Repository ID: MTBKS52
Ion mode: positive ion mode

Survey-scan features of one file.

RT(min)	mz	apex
13.89	313.908	1.6e1
13.89	110.522	9.1e0
13.90	223.990	5.1e1
13.90	113.016	3.6e1
13.90	101.070	1.4e1
13.91	195.996	1.5e1
13.91	435.266	9.1e0
13.91	102.126	8.1e0
13.92	241.888	4.3e1
13.92	110.936	5.1e0
13.93	243.887	4.6e1
13.93	337.279	2.9e1
13.93	140.960	1.9e1
13.93	100.961	7.9e0
13.94	145.956	2.6e1
13.94	613.211	1.3e1
13.94	537.186	1.2e1
13.94	111.975	7.6e0
13.95	156.988	1.5e1
13.95	615.225	7.6e0
13.96	526.442	1.0e1
13.96	155.978	1.0e1
13.97	286.912	1.6e1
13.97	270.599	1.4e1
13.97	101.013	9.1e0
13.97	102.130	7.5e0
13.98	141.960	4.4e1
13.98	435.253	1.0e1
13.99	223.993	5.2e1
13.99	165.989	2.5e1
13.99	137.969	1.8e1
13.99	790.597	1.0e1
13.99	113.515	9.1e0
14.00	140.994	4.7e1
14.00	263.243	1.9e1
14.00	639.132	1.8e1
14.00	130.962	8.1e0
14.01	243.888	4.7e1
14.01	483.288	3.0e1
14.02	494.173	2.6e1
